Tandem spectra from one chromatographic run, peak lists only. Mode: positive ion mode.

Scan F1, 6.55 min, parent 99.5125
* 78.998 11
* 79.996 15
* 88.004 14
* 97.009 100
* 98.011 14

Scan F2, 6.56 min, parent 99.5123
* 78.999 7
* 79.017 12
* 88.003 11
* 89.001 13
* 89.950 7
* 97.008 100
* 97.057 7

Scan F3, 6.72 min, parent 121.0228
* 75.952 13
* 88.007 9
* 105.045 8
* 105.068 100
* 107.014 37
* 115.964 12
* 118.972 12

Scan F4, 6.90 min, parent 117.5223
* 94.943 100
* 95.956 82
* 102.941 54

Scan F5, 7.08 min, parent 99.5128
* 74.938 6
* 88.005 18
* 94.955 9
* 97.009 100
* 98.005 26

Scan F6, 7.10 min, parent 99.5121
* 88.060 15
* 93.001 12
* 97.008 100
* 98.008 45

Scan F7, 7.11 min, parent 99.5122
* 88.001 33
* 97.011 100
* 98.006 6

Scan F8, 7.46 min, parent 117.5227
* 76.929 80
* 85.036 66
* 92.944 100
* 94.945 91
* 95.956 51

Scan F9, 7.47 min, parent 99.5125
* 74.938 8
* 88.006 22
* 89.003 12
* 97.009 100
* 98.005 8

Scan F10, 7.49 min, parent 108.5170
* 74.939 29
* 75.000 79
* 81.043 61
* 96.996 57
* 97.013 100
* 103.017 43
* 106.013 80
* 107.011 64

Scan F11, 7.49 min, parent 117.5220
* 74.935 52
* 77.932 100
* 94.940 74

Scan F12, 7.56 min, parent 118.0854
* 94.942 6
* 118.084 100

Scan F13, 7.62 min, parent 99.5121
* 88.005 46
* 89.008 15
* 97.010 100
* 98.009 12

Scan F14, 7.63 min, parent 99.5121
* 78.999 28
* 88.002 100
* 97.011 71

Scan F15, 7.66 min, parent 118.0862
* 76.932 20
* 94.945 16
* 112.959 9
* 118.088 100

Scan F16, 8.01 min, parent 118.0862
* 76.927 11
* 89.998 9
* 118.088 100

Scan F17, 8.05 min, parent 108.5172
* 87.005 82
* 93.047 64
* 106.008 100

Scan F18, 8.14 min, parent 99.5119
* 97.011 100
* 98.008 19

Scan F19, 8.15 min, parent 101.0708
* 98.010 25
* 101.071 100

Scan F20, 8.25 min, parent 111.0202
* 88.003 20
* 97.010 89
* 97.115 4
* 98.008 16
* 100.012 10
* 101.011 5
* 102.992 4
* 106.015 100
* 107.012 15
* 108.011 5
* 109.015 8

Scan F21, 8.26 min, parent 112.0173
* 79.001 9
* 79.992 8
* 88.004 44
* 89.003 28
* 97.009 92
* 97.136 9
* 98.007 23
* 100.014 32
* 106.014 100
* 107.012 23
* 108.005 6
* 109.019 6
* 109.994 7
* 112.019 6

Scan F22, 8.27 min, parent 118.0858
* 94.944 22
* 118.085 100

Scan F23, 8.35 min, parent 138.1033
* 97.076 9
* 110.069 13
* 111.054 10
* 116.978 10
* 121.076 6
* 122.094 15
* 138.104 100

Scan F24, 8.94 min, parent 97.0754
* 96.027 15
* 97.076 100

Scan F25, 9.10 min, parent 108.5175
* 87.002 100

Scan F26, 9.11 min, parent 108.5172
* 96.042 31
* 97.011 38
* 106.015 100

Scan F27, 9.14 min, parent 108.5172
* 88.003 58
* 106.013 100

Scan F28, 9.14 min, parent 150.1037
* 80.947 58
* 82.948 40
* 91.049 33
* 93.057 45
* 109.076 100
* 110.070 24
* 110.087 75
* 132.054 51
* 132.080 47
* 140.061 65
* 148.081 51

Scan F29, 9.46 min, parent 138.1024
* 80.945 7
* 84.043 5
* 95.059 4
* 97.076 10
* 110.056 6
* 120.080 9
* 121.078 5
* 122.086 6
* 123.070 7
* 138.104 100

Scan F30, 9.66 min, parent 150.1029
* 80.947 9
* 83.061 8
* 94.062 7
* 110.070 6
* 110.084 9
* 118.966 7
* 122.085 15
* 133.083 10
* 133.924 9
* 135.102 9
* 150.099 100

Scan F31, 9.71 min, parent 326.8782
* 90.978 100
* 97.095 13
* 98.106 14
* 108.989 10
* 135.965 8
* 148.964 8
* 150.043 14
* 158.965 21
* 169.068 9
* 189.142 8
* 210.099 10
* 221.862 7
* 245.030 14
* 246.908 9
* 253.142 8
* 261.896 12
* 267.117 9
* 280.901 10
* 281.898 10
* 299.126 14
* 325.176 8
* 325.285 12

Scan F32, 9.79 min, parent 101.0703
* 100.050 8
* 101.069 100
* 101.101 9

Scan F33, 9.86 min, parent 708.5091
* 251.047 12
* 327.077 32
* 328.078 5
* 383.135 17
* 384.143 6
* 439.203 55
* 440.205 12
* 495.266 96
* 496.265 19
* 551.329 17
* 552.329 6
* 607.391 28
* 608.392 13
* 663.456 100
* 664.453 41
* 665.464 8
* 705.480 5
* 706.145 36
* 706.480 34
* 706.555 5
* 706.815 48
* 708.519 12

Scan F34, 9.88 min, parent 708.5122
* 251.047 7
* 327.077 27
* 328.077 6
* 363.173 4
* 383.144 20
* 439.202 42
* 440.203 11
* 495.265 75
* 496.271 26
* 497.275 5
* 551.330 17
* 552.335 5
* 607.393 32
* 608.399 9
* 663.367 5
* 663.455 100
* 664.456 53
* 665.466 8
* 706.148 19
* 706.481 25
* 706.811 13
* 708.506 11

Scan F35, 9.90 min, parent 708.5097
* 251.048 7
* 327.076 21
* 328.080 4
* 383.137 10
* 439.203 22
* 440.212 5
* 495.267 38
* 496.267 15
* 551.327 10
* 607.389 27
* 608.391 9
* 663.454 100
* 664.459 36
* 665.462 6
* 706.147 26
* 706.480 38
* 706.824 25
* 708.511 12

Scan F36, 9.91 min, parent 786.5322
* 122.097 10
* 124.086 100
* 125.089 9
* 127.087 6
* 786.544 12

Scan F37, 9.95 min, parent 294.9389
* 90.977 100
* 110.060 12
* 119.059 5
* 130.094 13
* 141.091 8
* 158.965 51
* 159.966 10
* 172.078 9
* 180.066 12
* 194.133 11
* 206.108 7
* 213.112 13
* 214.072 5
* 214.160 9
* 223.128 8
* 226.950 23
* 252.134 14
* 293.154 16

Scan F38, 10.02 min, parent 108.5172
* 74.976 11
* 84.000 15
* 86.004 13
* 87.005 10
* 88.004 9
* 96.009 22
* 97.009 78
* 98.007 22
* 100.008 9
* 101.948 18
* 106.013 100
* 107.011 20

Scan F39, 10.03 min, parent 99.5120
* 74.936 5
* 78.999 8
* 88.004 50
* 89.004 5
* 97.009 100
* 98.007 24

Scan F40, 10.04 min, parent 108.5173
* 86.006 12
* 87.004 93
* 88.004 6
* 95.010 9
* 96.009 100
* 97.009 42
* 98.014 8
* 100.014 5
* 105.015 10
* 106.015 36

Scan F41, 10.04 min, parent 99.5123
* 79.000 5
* 87.004 12
* 88.004 36
* 89.001 11
* 96.009 12
* 97.009 100
* 98.007 28

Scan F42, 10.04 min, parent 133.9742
* 74.936 40
* 76.916 7
* 76.930 15
* 84.960 7
* 92.941 10
* 93.956 6
* 94.944 9
* 96.971 7
* 98.005 6
* 100.007 9
* 102.943 9
* 110.000 13
* 111.950 8
* 113.964 14
* 114.980 7
* 115.962 100
* 116.965 15
* 117.959 22
* 118.960 16
* 119.954 8
* 128.961 14
* 133.975 94

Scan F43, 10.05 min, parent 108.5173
* 86.007 5
* 87.004 66
* 95.010 6
* 96.009 100
* 97.011 9
* 98.012 6
* 105.014 15
* 106.015 9

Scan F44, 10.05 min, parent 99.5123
* 77.998 6
* 78.999 6
* 87.004 68
* 88.004 44
* 90.948 5
* 96.008 54
* 97.010 100
* 98.008 17

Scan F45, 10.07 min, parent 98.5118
* 87.004 83
* 88.005 8
* 88.021 4
* 95.012 7
* 96.009 100
* 97.009 31

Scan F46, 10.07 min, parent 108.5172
* 86.004 5
* 87.004 100
* 95.012 12
* 96.009 79
* 97.008 5
* 105.014 11

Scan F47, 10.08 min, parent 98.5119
* 77.999 6
* 86.006 7
* 87.004 90
* 88.003 5
* 96.009 100
* 97.009 15

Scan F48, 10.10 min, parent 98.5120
* 87.004 95
* 95.011 4
* 96.009 100
* 97.010 6

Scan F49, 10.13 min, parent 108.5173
* 77.999 4
* 86.006 9
* 87.004 100
* 95.011 7
* 96.009 93
* 105.013 8

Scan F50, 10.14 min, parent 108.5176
* 77.999 6
* 86.006 8
* 87.004 100
* 95.012 8
* 96.009 88
* 105.014 16

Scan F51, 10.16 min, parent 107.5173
* 77.003 9
* 77.999 12
* 86.006 100
* 87.003 15
* 88.935 15
* 89.962 4
* 94.013 7
* 95.011 61
* 96.010 30
* 97.016 5
* 105.014 7

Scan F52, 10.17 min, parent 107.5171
* 79.942 5
* 86.006 100
* 87.004 32
* 88.933 23
* 89.003 7
* 89.938 9
* 89.963 8
* 90.947 6
* 93.924 6
* 95.011 56
* 95.916 9
* 96.008 63
* 97.006 10
* 97.031 9
* 97.987 6
* 100.933 5
* 104.017 20

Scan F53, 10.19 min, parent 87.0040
* 77.001 29
* 81.934 19
* 84.016 36
* 87.005 100

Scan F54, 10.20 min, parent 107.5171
* 77.998 9
* 85.884 8
* 86.007 96
* 86.105 6
* 87.004 100
* 88.024 12
* 88.932 6
* 90.947 7
* 94.983 11
* 95.011 68
* 96.010 93
* 96.043 7
* 97.952 6
* 98.015 9
* 99.950 7
* 100.940 6
* 104.016 10
* 105.013 9
* 105.934 6

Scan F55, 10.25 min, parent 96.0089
* 77.993 4
* 81.017 11
* 81.033 13
* 86.006 100
* 86.072 16
* 87.000 21
* 88.953 13
* 89.907 17
* 96.009 15

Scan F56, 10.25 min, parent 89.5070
* 77.998 5
* 87.004 100

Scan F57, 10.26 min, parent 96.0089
* 86.006 100
* 87.002 28
* 88.953 7
* 96.009 20

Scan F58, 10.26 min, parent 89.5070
* 77.998 6
* 86.006 5
* 87.004 100

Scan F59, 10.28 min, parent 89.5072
* 77.999 8
* 86.007 4
* 87.004 100

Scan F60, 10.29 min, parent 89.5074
* 87.004 100

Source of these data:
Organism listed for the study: Escherichia coli
MS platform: maXis 4G
Run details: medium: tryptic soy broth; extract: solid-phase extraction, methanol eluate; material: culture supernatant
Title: AMG Bloom Attack
Repository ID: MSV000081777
